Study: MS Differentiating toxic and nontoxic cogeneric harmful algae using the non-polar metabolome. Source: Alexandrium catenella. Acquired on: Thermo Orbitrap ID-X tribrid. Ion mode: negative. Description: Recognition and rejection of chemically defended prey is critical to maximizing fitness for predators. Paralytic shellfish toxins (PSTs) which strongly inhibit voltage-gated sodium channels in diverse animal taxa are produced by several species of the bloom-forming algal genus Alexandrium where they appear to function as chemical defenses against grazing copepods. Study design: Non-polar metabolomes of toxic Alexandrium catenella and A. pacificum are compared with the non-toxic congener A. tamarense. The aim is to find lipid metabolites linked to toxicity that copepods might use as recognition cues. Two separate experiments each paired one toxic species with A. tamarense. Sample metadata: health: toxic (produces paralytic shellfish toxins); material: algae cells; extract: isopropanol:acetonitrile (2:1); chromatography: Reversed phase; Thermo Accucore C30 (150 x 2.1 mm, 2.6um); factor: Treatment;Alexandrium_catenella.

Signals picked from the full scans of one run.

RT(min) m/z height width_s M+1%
4.42 746.488 2.8e5 6 -
4.42 1167.987 2.2e5 3 87
4.42 770.480 1.4e5 3 -
4.42 565.047 1.1e5 8 -
4.42 1153.972 1.1e5 3 84
4.42 651.026 9.5e4 25 -
4.43 660.501 3.7e5 3 50
4.43 876.551 3.4e5 6 49
4.43 772.522 3.3e5 4 -
4.43 1185.994 2.9e5 3 85
4.43 367.264 1.9e5 4 -
4.43 589.496 1.9e5 3 -
4.43 676.492 1.8e5 4 -
4.43 997.519 1.5e5 4 -
4.43 1099.664 1.5e5 5 -
4.43 659.505 1.4e5 3 -
4.43 1184.997 1.2e5 2 -
4.43 731.522 1.2e5 8 -
4.43 642.490 1.1e5 4 -
4.43 403.001 1.0e5 6 -
4.43 815.506 4.2e5 7 45
4.43 910.590 4.2e5 4 53
4.43 915.546 2.3e5 6 43
4.43 883.493 1.0e5 6 -
4.43 549.018 9.8e4 19 -
4.43 473.005 9.4e4 30 -
4.44 985.519 4.8e5 8 66
4.44 724.402 1.3e5 5 42
4.44 859.502 1.2e5 8 -
4.45 636.277 2.2e5 4 -
4.45 268.986 9.6e4 37 -
4.46 1213.985 2.8e5 6 93
4.46 767.532 1.9e5 6 63
4.47 1522.060 3.5e5 3 78
4.47 688.425 2.4e5 4 44
4.47 706.435 1.6e5 3 -
4.47 1216.986 1.4e5 4 -
4.47 762.529 1.3e5 4 74
4.47 1193.668 1.2e5 4 59
4.47 967.416 1.1e5 3 -
4.48 1548.075 2.7e5 3 117
4.48 231.932 2.1e5 4 -
4.48 1074.780 1.6e5 3 93
4.48 909.509 1.6e5 6 64
4.48 871.465 1.4e5 2 -
4.48 1576.095 1.4e5 3 133
4.48 439.252 1.3e5 3 -
4.48 965.419 1.3e5 3 -
4.48 802.560 1.1e5 3 -
4.48 859.561 1.1e5 2 -
4.49 837.529 3.5e5 3 57
4.49 485.274 3.3e5 3 -
4.49 170.833 1.7e5 3 -
4.49 1018.653 1.4e5 6 -
4.49 788.508 1.1e5 3 -
4.49 918.622 1.1e5 5 -
4.49 801.527 1.1e5 2 -
4.49 168.836 1.0e5 3 -
4.50 863.545 4.3e5 3 84
4.50 1080.634 2.9e5 4 93
4.50 689.511 1.8e5 8 45
4.50 173.435 1.8e5 4 -
4.50 991.634 1.7e5 6 -
4.50 941.562 1.5e5 4 50
4.50 529.281 1.3e5 3 -
4.50 965.618 1.3e5 5 78
4.50 787.503 1.3e5 3 -
4.50 1865.945 1.1e5 44 -
4.50 1001.639 9.2e4 7 -
4.51 666.404 4.4e5 3 38
4.51 963.586 2.8e5 4 59
4.51 1341.022 2.4e5 4 77
4.51 967.634 1.6e5 5 -
4.51 1067.634 1.4e5 4 85
4.51 843.561 1.4e5 4 60
4.51 933.611 1.1e5 16 74
4.51 744.519 9.9e4 4 53
4.51 561.036 9.6e4 24 -
4.52 1155.987 3.9e5 4 74
4.52 771.451 3.4e5 3 39
4.52 1027.566 3.2e5 4 63
4.52 933.539 2.3e5 3 68
4.52 505.352 2.1e5 3 -
4.52 159.975 1.9e5 3 -
4.52 1017.650 1.9e5 14 -
4.52 523.360 1.9e5 4 -
4.52 737.498 1.7e5 5 -
4.52 992.638 1.7e5 6 -
4.52 977.637 1.6e5 9 78
4.52 674.463 1.6e5 2 -
4.52 963.603 1.6e5 4 73
4.52 621.429 1.4e5 2 -
4.52 917.618 1.4e5 7 -
4.52 937.587 1.2e5 3 63
4.52 951.621 1.2e5 8 -
4.52 731.558 9.3e4 4 -
4.52 522.363 9.3e4 3 -
4.52 960.629 9.0e4 14 -
4.52 903.603 9.0e4 3 -
4.53 578.479 1.7e5 4 56
4.53 739.516 1.6e5 4 47
4.53 997.518 1.4e5 6 65
4.53 679.433 1.0e5 3 -
4.53 1485.102 9.5e4 4 139
4.53 991.581 9.2e4 9 -
4.53 833.523 9.1e4 4 -
4.54 815.514 1.6e5 4 -
4.54 1269.950 1.4e5 3 -
4.54 1008.601 1.3e5 6 55
4.54 1700.256 1.3e5 3 121
4.54 631.458 1.2e5 2 -
4.54 680.472 1.1e5 3 -
4.54 521.470 9.7e4 6 -
4.54 965.619 9.3e4 4 -
4.55 1178.955 3.4e5 4 85
4.55 875.553 3.2e5 4 -
4.55 862.597 1.8e5 5 72
4.55 795.563 1.4e5 6 -
4.55 634.466 1.3e5 6 -
4.55 1133.966 9.9e4 3 -
4.55 1104.794 9.6e4 6 91
4.55 675.046 9.0e4 27 -
4.55 845.545 4.1e5 5 48
4.55 880.579 2.8e5 5 61
4.55 840.582 1.8e5 4 55
4.55 959.626 1.5e5 18 -
4.55 693.495 1.3e5 3 -
4.56 700.484 4.9e5 4 -
4.56 675.465 3.0e5 5 40
4.56 781.519 2.7e5 4 50
4.56 761.494 2.3e5 5 -
4.56 703.503 2.0e5 7 41
4.56 769.468 1.4e5 7 39
4.57 1601.166 1.9e5 7 101
4.57 1139.730 1.3e5 4 68
4.57 674.468 1.1e5 4 -
4.58 1295.024 2.0e5 3 93
4.58 965.492 1.3e5 3 52
4.58 739.537 1.2e5 4 57
4.58 663.484 1.1e5 7 -
4.60 887.520 4.9e5 5 62
4.60 647.500 4.2e5 6 47
4.60 1502.085 3.0e5 4 104
4.60 592.494 2.7e5 6 -
4.60 790.532 2.6e5 5 41
4.60 1839.189 1.3e5 4 126
4.60 719.510 1.1e5 4 -
4.60 827.510 9.3e4 7 57
4.61 807.484 3.5e5 7 52
4.61 909.517 1.6e5 6 -
4.61 576.499 1.3e5 3 -
4.61 790.560 1.1e5 6 -
4.62 683.477 1.4e5 7 -
4.62 807.563 8.9e4 8 -
4.63 798.610 4.8e5 4 43
4.63 1132.627 3.7e5 5 61
4.63 612.476 1.9e5 4 45
4.63 830.564 1.8e5 4 51
4.63 736.483 1.7e5 5 49
4.63 789.529 1.6e5 3 -
4.63 401.005 1.0e5 5 -
4.64 690.493 1.3e5 6 -
4.64 242.987 9.7e4 47 -
4.64 417.000 9.5e4 6 -
4.65 867.545 1.8e5 3 -
4.65 186.999 9.4e4 7 -
4.65 901.567 9.1e4 2 64
4.66 578.479 2.7e5 5 34
4.66 852.584 1.4e5 5 -
4.66 977.652 9.7e4 5 -
4.66 194.989 9.6e4 4 -
4.66 336.993 9.5e4 22 -
4.67 713.500 9.3e4 4 -
4.67 849.574 3.2e5 5 43
4.67 788.495 1.2e5 7 -
4.67 1135.349 9.9e4 5 -
4.68 667.517 1.8e5 7 -
4.68 635.500 1.3e5 7 -
4.68 1714.168 1.3e5 3 127
4.68 741.515 1.1e5 4 -
4.69 1347.055 2.7e5 4 76
4.69 1206.039 1.5e5 3 73
4.69 677.516 1.5e5 6 -
4.69 738.417 1.4e5 6 -
4.69 1094.651 1.4e5 5 72
4.70 703.527 3.2e5 6 46
4.70 580.494 2.5e5 7 35
4.70 1656.163 2.0e5 4 96
4.70 798.512 1.7e5 5 56
4.70 1171.006 1.6e5 3 -
4.70 656.506 1.5e5 6 -
4.70 748.446 1.5e5 4 65
4.70 785.499 1.4e5 6 -
4.70 811.519 1.3e5 4 57
4.70 739.537 1.3e5 3 -
4.70 778.479 1.1e5 3 -
4.71 760.504 4.3e5 6 57
4.71 1213.029 2.2e5 4 -
4.71 1817.549 1.9e5 3 98
4.71 748.514 1.8e5 7 61
4.71 630.507 1.7e5 7 -
4.71 896.699 1.7e5 5 -
4.71 1185.021 1.4e5 3 -
4.71 690.531 1.3e5 4 -
4.71 844.533 1.2e5 6 -
4.71 1058.752 1.2e5 3 -
4.71 702.441 1.1e5 4 -
4.71 797.542 9.9e4 4 -
4.71 862.524 9.9e4 6 -
4.71 335.013 9.0e4 9 -
4.72 1320.032 1.8e5 4 78
4.72 1366.061 1.4e5 2 -
4.72 951.513 1.3e5 4 60
4.72 751.444 9.4e4 5 -
4.72 1168.952 9.1e4 3 113
4.73 784.496 2.1e5 6 -
4.73 1170.003 1.6e5 4 -
4.73 1373.070 1.5e5 4 91
4.73 1074.622 1.3e5 9 97
4.73 594.510 1.2e5 5 -
4.73 628.512 1.1e5 7 -
4.73 766.505 1.0e5 7 -
4.73 531.027 9.6e4 25 -
4.74 600.453 4.1e5 6 27
4.74 673.521 2.1e5 6 -
4.74 642.496 2.0e5 7 -
4.74 1097.879 1.8e5 3 75
4.74 780.521 1.7e5 7 -
4.74 1184.018 1.5e5 4 -
4.74 767.532 1.4e5 6 -
4.74 706.480 1.2e5 6 -
4.74 720.451 1.2e5 7 68
4.74 897.702 1.1e5 4 -
4.74 742.505 1.1e5 7 -
4.74 961.642 9.3e4 8 -
4.74 1365.056 9.1e4 3 -
4.75 173.435 2.0e5 10 -
4.75 647.051 9.0e4 25 -
4.76 937.611 1.3e5 6 76
4.76 837.535 1.2e5 5 60
4.77 669.436 2.6e5 6 36
4.77 878.567 2.1e5 4 50
4.77 332.998 1.1e5 44 -
4.77 499.020 1.1e5 14 -
4.77 305.023 1.0e5 12 -
4.77 521.138 1.0e5 18 -
4.77 1101.996 9.7e4 2 -
4.77 609.451 9.5e4 5 -
4.78 514.460 3.4e5 5 29
4.78 924.657 3.2e5 4 58
4.78 259.002 1.7e5 33 -
4.78 867.545 1.4e5 4 -
4.78 405.071 1.1e5 8 -
4.78 269.002 9.3e4 20 -
4.79 677.480 3.0e5 3 36
4.79 939.911 2.8e5 4 71
4.79 844.595 2.6e5 2 -
4.79 835.538 1.6e5 4 55
4.79 753.512 1.1e5 4 56
4.79 745.646 9.3e4 3 -
4.79 1031.614 9.0e4 5 -
4.79 917.544 4.8e5 4 49
4.79 815.604 2.7e5 5 69
4.79 1078.682 1.7e5 4 77
4.79 627.465 1.4e5 3 -
4.79 855.537 1.4e5 4 56
4.79 985.518 9.2e4 3 -
4.80 904.583 3.2e5 5 59
4.80 856.579 3.2e5 3 42
4.80 975.955 2.5e5 3 52
4.80 1124.660 1.7e5 5 80
4.80 1205.776 1.5e5 4 66
4.81 820.317 2.0e5 4 38
4.81 241.011 1.6e5 7 -
4.81 418.996 1.0e5 25 -
4.81 440.998 1.0e5 29 -
4.82 1131.604 9.6e4 4 62
4.82 244.986 9.5e4 28 -
4.83 704.508 3.5e5 4 46
4.83 626.492 1.9e5 5 45
4.83 591.471 1.7e5 4 39
4.84 513.457 2.1e5 4 -
4.84 825.572 1.2e5 4 -
4.84 353.004 1.0e5 37 -
4.84 368.999 9.9e4 13 -
4.84 515.454 9.5e4 5 -
4.85 248.961 4.7e5 7 -
4.85 637.461 4.4e5 4 35
4.85 821.545 2.9e5 6 53
4.85 212.911 2.5e5 7 -
4.85 750.498 1.7e5 4 46
4.85 950.673 1.2e5 6 -
4.85 566.478 1.2e5 4 -
4.85 902.567 1.0e5 5 -
4.85 1067.647 9.0e4 4 77
4.87 703.496 1.4e5 6 51
4.89 323.013 1.7e5 47 -
4.89 597.017 1.0e5 13 -
4.89 351.008 1.0e5 11 -
4.89 533.043 9.8e4 48 -
4.89 903.582 9.4e4 4 -
4.90 341.004 1.9e5 44 -
4.90 405.017 1.7e5 39 -
4.90 268.986 1.2e5 8 -
4.90 300.992 1.2e5 16 -
4.90 519.027 1.2e5 31 -
4.90 501.036 1.1e5 32 -
4.90 677.515 1.1e5 7 59
4.90 583.038 1.0e5 45 -
4.90 254.987 9.5e4 38 -
4.91 847.561 4.7e5 7 58
4.91 773.534 3.1e5 6 -
4.91 866.600 1.4e5 7 -
4.91 200.859 1.0e5 11 -
4.92 1175.630 1.6e5 7 91
4.92 220.984 1.0e5 17 -
4.92 1063.676 1.0e5 6 77
4.92 877.620 9.6e4 4 53
4.93 1206.862 4.1e5 5 72
4.93 1013.550 3.5e5 4 83
4.93 987.534 3.0e5 7 71
4.93 692.508 2.8e5 5 51
4.93 967.508 2.7e5 4 68
4.93 774.537 1.4e5 6 -
4.93 1017.650 1.1e5 5 -
4.93 738.498 1.1e5 5 -
4.93 242.987 1.0e5 32 -
4.93 397.889 9.8e4 10 -
4.93 579.027 9.7e4 22 -
4.94 614.492 4.7e5 4 40
4.94 156.981 2.4e5 6 -
4.94 877.512 1.9e5 6 69
4.94 840.584 1.3e5 4 48
4.94 170.833 1.2e5 4 -
4.94 981.602 1.2e5 7 71
4.94 578.515 1.1e5 4 -
4.94 1089.668 1.1e5 4 99
4.94 913.498 1.0e5 4 54
4.94 168.836 9.0e4 6 -
4.95 159.975 5.0e5 6 -
4.95 365.342 2.1e5 4 -
4.95 894.562 1.9e5 4 47
4.95 1232.878 1.3e5 4 77
4.95 465.268 1.3e5 3 -
4.95 663.484 1.2e5 4 -
4.95 433.012 1.1e5 33 -
4.96 803.545 5.2e5 4 39
4.96 739.516 4.2e5 4 47
4.96 1107.703 1.7e5 4 64
4.96 580.494 1.7e5 5 39
4.96 1024.566 1.5e5 4 74
4.96 845.545 1.3e5 4 -
4.96 721.468 1.2e5 11 -
4.96 368.999 1.2e5 19 -
4.96 977.637 1.1e5 6 89
4.96 867.603 9.8e4 7 -
4.96 284.997 9.0e4 14 -
4.97 513.457 1.4e5 5 47
4.97 949.549 1.3e5 4 65
4.97 401.005 1.1e5 24 -
4.97 173.436 9.8e4 12 -
4.98 652.484 1.5e5 3 -
4.98 927.551 1.3e5 5 43
4.99 1132.825 1.7e5 5 69
4.99 192.989 1.6e5 45 -
4.99 920.578 1.4e5 6 63
4.99 316.948 1.0e5 16 -
5.00 921.650 9.6e4 6 49
5.01 787.550 3.6e5 5 48
5.01 957.524 2.2e5 7 80
5.01 637.461 1.8e5 7 42
5.01 946.593 1.8e5 6 47
5.02 273.017 1.2e5 28 -
5.02 467.014 9.2e4 42 -
5.03 775.550 2.8e5 6 -
5.03 308.998 1.5e5 34 -
5.03 351.008 1.0e5 14 -
5.04 695.521 1.4e5 6 39
5.04 218.989 1.0e5 27 -
5.05 776.553 1.3e5 6 -
5.05 809.499 1.1e5 4 -
5.05 919.538 1.1e5 4 -
5.05 650.536 9.7e4 4 -
5.05 264.991 9.0e4 18 -
5.06 851.550 3.4e5 5 49
5.06 345.104 2.1e5 15 -
5.06 291.008 1.7e5 33 -
5.06 867.546 1.7e5 6 -
5.06 617.482 1.4e5 4 -
5.06 988.710 1.4e5 8 64
5.06 194.989 1.2e5 30 -
5.07 703.496 4.9e5 4 54
5.07 716.524 3.1e5 6 47
5.07 435.007 9.7e4 34 -
5.07 547.022 9.6e4 35 -
5.08 771.484 2.4e5 5 58
5.08 797.615 1.8e5 5 48
5.08 765.531 1.4e5 10 62
5.08 619.019 9.3e4 28 -
5.09 437.023 1.6e5 31 -
